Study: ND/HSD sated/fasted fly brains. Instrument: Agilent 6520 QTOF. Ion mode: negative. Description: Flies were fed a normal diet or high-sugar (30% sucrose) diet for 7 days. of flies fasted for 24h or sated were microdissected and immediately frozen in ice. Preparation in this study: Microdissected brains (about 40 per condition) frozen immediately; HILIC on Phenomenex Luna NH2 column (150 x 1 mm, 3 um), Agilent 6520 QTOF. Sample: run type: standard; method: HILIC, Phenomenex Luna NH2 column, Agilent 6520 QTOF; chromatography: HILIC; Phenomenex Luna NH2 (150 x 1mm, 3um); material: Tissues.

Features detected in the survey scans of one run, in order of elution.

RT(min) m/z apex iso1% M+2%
31.13 366.887 9.5e2 - -
31.13 138.935 6.1e2 - -
31.15 372.869 7.3e2 - -
31.17 196.905 9.0e2 - -
31.17 214.914 8.6e2 - -
31.17 209.067 7.4e2 - -
31.17 261.057 7.4e2 - -
31.17 535.807 6.2e2 - -
31.17 173.078 5.9e2 - -
31.17 233.045 5.6e2 - -
31.17 612.782 5.3e2 - -
31.18 94.982 5.2e2 - -
31.20 414.873 1.0e3 - -
31.20 281.247 6.2e2 - -
31.22 807.991 7.0e2 - -
31.22 275.109 6.3e2 - -
31.22 1042.033 5.5e2 - -
31.22 351.101 5.1e2 - -
31.23 350.107 4.6e2 - -
31.25 171.139 9.4e2 - -
31.25 413.825 7.3e2 - -
31.25 205.160 4.8e2 - -
31.27 194.906 1.0e3 - -
31.27 152.932 4.6e2 - -
31.28 196.902 7.4e2 - -
31.32 137.937 5.9e2 - -
31.32 271.088 5.4e2 - -
31.35 366.886 8.9e2 - -
31.37 958.972 8.5e2 - -
31.37 115.076 7.9e2 - -
31.37 112.985 4.9e2 - -
31.38 371.868 6.6e2 - -
31.40 339.036 4.9e2 - -
31.42 984.003 9.8e2 - -
31.42 293.888 9.8e2 - -
31.42 294.891 7.9e2 - -
31.42 356.990 6.2e2 - -
31.42 139.005 5.0e2 - -
31.42 116.963 4.7e2 - -
31.43 727.992 6.0e2 - -
31.45 397.861 1.0e3 - -
31.48 168.964 4.5e2 - -
31.50 414.863 7.1e2 - -
31.50 550.767 6.0e2 - -
31.50 413.824 5.8e2 - -
31.50 211.062 5.3e2 - -
31.52 209.066 7.9e2 - -
31.53 199.169 5.2e2 - -
31.53 150.940 4.9e2 - -
31.55 1042.033 7.4e2 - -
31.55 1017.984 6.6e2 - -
31.55 794.003 5.9e2 - -
31.55 139.009 5.7e2 - -
31.55 141.015 4.9e2 - -
31.58 289.908 7.0e2 - -
31.58 371.864 5.8e2 - -
31.58 345.013 5.5e2 - -
31.58 365.887 5.0e2 - -
31.60 115.077 7.0e2 - -
31.60 174.060 6.5e2 - -
31.60 150.936 5.5e2 - -
31.62 270.884 1.1e3 - -
31.62 706.995 6.1e2 - -
31.62 272.881 5.9e2 - -
31.62 293.177 5.2e2 - -
31.62 257.924 5.0e2 - -
31.63 294.889 9.9e2 - -
31.63 261.061 6.5e2 - -
31.63 173.078 4.9e2 - -
31.65 120.038 6.1e2 - -
31.65 212.075 5.1e2 - -
31.65 196.905 5.0e2 - -
31.65 325.016 4.9e2 - -
31.67 121.031 8.6e2 - -
31.67 212.918 5.5e2 - -
31.67 1031.972 5.5e2 - -
31.68 312.900 9.1e2 - -
31.68 414.872 7.6e2 - -
31.68 312.987 6.8e2 - -
31.70 209.068 7.9e2 - -
31.70 275.105 5.6e2 - -
31.72 287.912 1.1e3 - -
31.72 227.201 6.8e2 - -
31.73 294.887 6.9e2 - -
31.75 199.171 6.3e2 - -
31.77 165.023 5.0e2 - -
31.80 536.809 5.4e2 - -
31.80 431.832 4.6e2 - -
31.83 490.800 8.0e2 - -
31.83 330.913 4.5e2 - -
31.87 270.880 1.1e3 - -
31.87 398.864 6.6e2 - -
31.87 196.906 6.1e2 - -
31.87 120.039 5.6e2 - -
31.87 330.992 5.1e2 - -
31.87 325.021 4.9e2 - -
31.87 272.881 4.9e2 - -
31.87 383.119 4.8e2 - -
31.88 456.836 7.7e2 - -
31.88 194.904 7.5e2 - -
31.88 1017.983 6.2e2 - -
31.90 258.920 1.1e3 - -
31.90 194.934 5.7e2 - -
31.90 270.930 4.5e2 - -
31.93 473.845 8.0e2 - -
31.95 281.248 5.0e2 - -
31.95 457.829 4.5e2 - -
31.98 261.061 5.8e2 - -
32.00 293.177 7.0e2 - -
32.00 552.815 5.4e2 - -
32.02 271.082 5.1e2 - -
32.05 312.987 7.9e2 - -
32.07 138.937 4.9e2 - -
32.07 706.998 4.8e2 - -
32.08 371.866 5.2e2 - -
32.10 263.044 4.8e2 - -
32.10 353.861 4.6e2 - -
32.13 456.830 8.2e2 - -
32.13 294.886 7.2e2 - -
32.13 330.986 5.2e2 - -
32.13 413.823 4.9e2 - -
32.15 293.893 1.1e3 - -
32.17 287.912 8.6e2 - -
32.17 417.075 7.5e2 - -
32.18 196.906 6.3e2 - -
32.20 256.236 8.8e2 - -
32.20 139.006 5.7e2 - -
32.20 211.064 5.6e2 - -
32.20 271.087 4.8e2 - -
32.20 350.857 4.5e2 - -
32.22 430.831 1.0e3 - -
32.22 414.871 1.0e3 - -
32.22 192.902 9.5e2 - -
32.22 186.973 9.5e2 - -
32.22 235.181 8.9e2 - -
32.22 261.059 8.0e2 - -
32.22 311.899 7.2e2 - -
32.22 115.076 6.3e2 - -
32.22 195.033 5.5e2 - -
32.22 709.940 4.9e2 - -
32.22 339.032 4.6e2 - -
32.23 165.021 7.1e2 - -
32.23 261.056 7.0e2 - -
32.23 372.865 5.3e2 - -
32.23 536.805 5.2e2 - -
32.23 388.816 4.6e2 - -
32.25 398.858 7.4e2 - -
32.25 325.020 6.8e2 - -
32.25 227.200 6.7e2 - -
32.25 173.077 5.9e2 - -
32.25 150.936 5.8e2 - -
32.25 195.039 5.6e2 - -
32.25 168.961 5.2e2 - -
32.25 137.936 5.1e2 - -
32.27 412.821 8.8e2 - -
32.27 177.042 8.8e2 - -
32.27 212.075 5.6e2 - -
32.27 112.985 5.5e2 - -
32.28 475.843 8.8e2 - -
32.28 456.832 7.5e2 - -
32.30 338.894 6.5e2 - -
32.30 706.997 5.4e2 - -
32.30 233.042 5.2e2 - -
32.32 605.998 5.4e2 - -
32.32 1017.983 5.3e2 - -
32.32 225.080 4.9e2 - -
32.33 214.913 9.6e2 - -
32.33 371.870 5.8e2 - -
32.37 398.864 5.7e2 - -
32.40 272.884 6.2e2 - -
32.42 476.837 6.3e2 - -
32.42 233.045 5.0e2 - -
32.45 209.068 7.2e2 - -
32.45 356.997 5.8e2 - -
32.45 195.036 5.2e2 - -
32.45 263.043 5.2e2 - -
32.45 116.961 5.1e2 - -
32.45 139.009 5.0e2 - -
32.47 475.837 7.7e2 - -
32.47 552.817 4.6e2 - -
32.47 371.872 4.6e2 - -
32.48 110.977 5.0e2 - -
32.55 727.997 5.1e2 - -
32.57 205.158 5.4e2 - -
32.58 312.905 7.0e2 - -
32.60 456.831 9.7e2 - -
32.60 335.905 7.9e2 - -
32.60 196.902 6.6e2 - -
32.62 287.909 9.3e2 - -
32.62 371.865 4.6e2 - -
32.63 475.841 9.6e2 - -
32.63 535.807 6.1e2 - -
32.65 261.056 6.4e2 - -
32.65 293.177 5.0e2 - -
32.67 285.044 1.2e3 - -
32.67 256.238 6.0e2 - -
32.67 490.801 5.9e2 - -
32.67 212.915 5.9e2 - -
32.67 473.838 4.7e2 - -
32.68 354.854 8.4e2 - -
32.68 312.901 7.5e2 - -
32.68 398.859 6.4e2 - -
32.70 550.764 5.0e2 - -
32.72 338.897 7.3e2 - -
32.73 186.973 1.1e3 - -
32.73 195.034 5.6e2 - -
32.73 372.870 4.7e2 - -
32.75 473.844 5.4e2 - -
32.75 388.812 4.7e2 - -
32.76 1042.042 6.9e2 - -
32.78 998.016 5.1e2 - -
32.78 827.985 5.0e2 - -
32.81 366.887 9.4e2 - -
32.81 199.170 6.5e2 - -
32.81 286.103 6.0e2 - -
32.81 417.074 4.9e2 - -
32.83 241.218 4.8e2 - -
32.86 727.987 6.1e2 - -
32.86 881.023 5.4e2 - -
32.88 335.901 8.5e2 - -
32.88 261.058 6.7e2 - -
32.88 706.995 5.4e2 - -
32.91 330.989 6.5e2 - -
32.93 214.915 6.3e2 - -
32.95 274.880 1.1e3 - -
32.95 192.905 8.9e2 - -
32.95 312.989 5.7e2 - -
32.96 177.044 8.0e2 - -
32.96 372.863 4.8e2 - -
32.98 165.021 4.6e2 - -
33.00 253.022 9.5e2 - -
33.00 354.854 8.0e2 - -
33.00 1017.984 6.3e2 - -
33.00 284.267 4.7e2 - -
33.00 205.160 4.5e2 - -
33.01 270.883 1.1e3 - -
33.01 430.834 8.2e2 - -
33.01 958.967 5.8e2 - -
33.03 412.821 7.7e2 - -
33.03 150.938 6.2e2 - -
33.05 212.072 6.8e2 - -
33.05 281.247 6.2e2 - -
33.06 139.007 7.0e2 - -
33.08 727.992 5.8e2 - -
33.08 536.810 4.8e2 - -
33.10 371.868 5.8e2 - -
33.11 383.116 5.5e2 - -
33.11 174.059 4.6e2 - -
33.11 390.810 4.6e2 - -
33.13 212.913 6.9e2 - -
33.13 395.870 5.5e2 - -
33.13 257.929 4.6e2 - -
33.15 196.906 6.2e2 - -
33.15 233.044 6.1e2 - -
33.16 337.895 8.6e2 - -
33.16 338.895 7.4e2 - -
33.16 112.986 5.9e2 - -
33.16 135.971 4.9e2 - -
33.18 256.236 6.3e2 - -
33.18 289.906 4.7e2 - -
33.20 186.973 1.0e3 - -
33.20 312.903 7.0e2 - -
33.20 129.091 4.6e2 - -
33.21 139.006 6.3e2 - -
33.23 177.044 1.2e3 - -
33.23 476.841 6.6e2 - -
33.23 199.168 5.2e2 - -
33.23 152.931 4.8e2 - -
33.23 350.109 4.7e2 - -
33.25 490.799 7.9e2 - -
33.26 417.071 6.3e2 - -
33.26 395.868 5.2e2 - -
33.28 156.946 1.1e3 - -
33.28 121.029 9.1e2 - -
33.28 150.936 7.8e2 - -
33.28 212.916 6.7e2 - -
33.28 194.935 6.6e2 - -
33.30 274.878 8.3e2 - -
33.30 794.008 5.3e2 - -
33.31 214.912 1.0e3 - -
33.31 287.913 9.6e2 - -
33.31 335.901 8.2e2 - -
33.31 414.873 7.0e2 - -
33.31 199.171 6.0e2 - -
33.31 356.992 5.6e2 - -
33.31 706.993 5.4e2 - -
33.31 293.177 5.3e2 - -
33.33 330.989 4.7e2 - -
33.35 398.863 6.3e2 - -
33.35 233.046 6.0e2 - -
33.35 110.977 5.6e2 - -
33.36 272.883 6.0e2 - -
33.36 490.805 5.1e2 - -
33.40 205.159 4.9e2 - -
33.45 270.884 1.2e3 - -
33.46 256.233 6.0e2 - -
33.46 338.900 4.9e2 - -
33.48 325.016 8.3e2 - -
33.48 271.084 4.6e2 - -
33.50 177.044 8.9e2 - -
33.50 174.060 5.0e2 - -
33.50 417.069 4.9e2 - -
33.51 412.825 1.1e3 - -
33.51 969.003 8.2e2 - -
33.51 371.872 7.0e2 - -
33.51 263.045 6.3e2 - -
33.51 881.026 5.0e2 - -
33.53 192.903 1.2e3 - -
33.53 235.181 1.1e3 - -
33.53 272.882 7.4e2 - -
33.53 212.073 5.2e2 - -
33.55 120.037 1.0e3 - -
33.55 337.899 8.0e2 - -
33.55 121.029 7.1e2 - -
33.55 150.935 6.7e2 - -
33.55 196.904 6.6e2 - -
33.55 116.962 5.9e2 - -
33.55 212.914 5.7e2 - -
33.55 272.878 5.3e2 - -
33.55 339.035 4.9e2 - -
33.55 286.100 4.8e2 - -
33.56 397.869 7.9e2 - -
33.56 325.022 6.7e2 - -
33.56 114.926 6.6e2 - -
33.56 395.869 5.1e2 - -
33.58 287.910 1.1e3 - -
33.58 338.896 7.9e2 - -
33.58 274.881 7.9e2 - -
33.58 241.215 6.0e2 - -
33.60 275.106 6.3e2 - -
33.63 327.010 5.4e2 - -
33.65 214.915 8.2e2 - -
33.65 150.937 7.9e2 - -
33.65 281.250 5.3e2 - -
33.65 268.901 5.2e2 - -
33.65 356.989 4.5e2 - -
33.66 209.069 9.3e2 - -
33.66 351.094 4.6e2 - -
33.68 1031.988 5.9e2 - -
33.68 345.007 5.0e2 - -
33.70 249.026 1.1e3 - -
33.71 205.160 7.0e2 - -
33.71 414.875 5.4e2 - -
33.73 235.179 7.3e2 - -
33.73 272.882 6.6e2 - -
33.73 256.240 4.6e2 - -
33.75 253.020 1.1e3 - -
33.75 311.903 7.3e2 - -
33.75 535.810 5.3e2 - -
33.75 552.812 4.6e2 - -
33.76 256.235 6.5e2 - -
33.78 270.884 9.5e2 - -
33.78 335.904 6.5e2 - -
33.78 398.864 6.3e2 - -
33.78 908.050 4.8e2 - -
33.80 115.076 9.0e2 - -
33.80 294.890 7.7e2 - -
33.80 275.107 6.7e2 - -
33.81 325.020 6.4e2 - -
33.81 490.799 5.2e2 - -
33.83 209.934 7.6e2 - -
33.83 233.041 5.7e2 - -
33.85 177.044 9.7e2 - -
33.85 287.913 8.4e2 - -
33.85 141.017 5.2e2 - -
33.86 274.880 1.0e3 - -
33.86 412.821 8.3e2 - -
33.86 214.912 7.6e2 - -
33.86 709.938 5.5e2 - -
33.91 312.988 6.7e2 - -
33.91 199.167 5.2e2 - -
33.93 395.867 6.1e2 - -
33.93 135.970 5.3e2 - -
33.95 114.926 6.3e2 - -
33.98 794.008 5.8e2 - -
34.00 311.903 8.1e2 - -
34.00 196.900 4.8e2 - -
34.01 193.055 1.2e3 - -
34.01 475.842 7.7e2 - -
34.01 152.930 4.7e2 - -
34.03 366.887 9.2e2 - -
34.03 194.906 8.4e2 - -
34.03 139.007 6.8e2 - -
34.03 165.019 5.8e2 - -
34.03 256.234 5.5e2 - -
34.03 272.885 5.2e2 - -
34.03 265.150 4.8e2 - -
34.06 727.992 7.0e2 - -
34.06 335.901 7.0e2 - -
34.06 212.073 5.3e2 - -
34.06 211.064 4.9e2 - -
34.08 398.866 5.0e2 - -
34.08 112.986 4.9e2 - -
34.08 286.099 4.9e2 - -
34.10 534.812 7.5e2 53 -
34.10 233.044 6.0e2 - -
34.11 214.914 7.1e2 - -
34.13 1062.023 5.0e2 - -
34.13 706.992 4.9e2 - -
34.15 274.881 7.3e2 - -
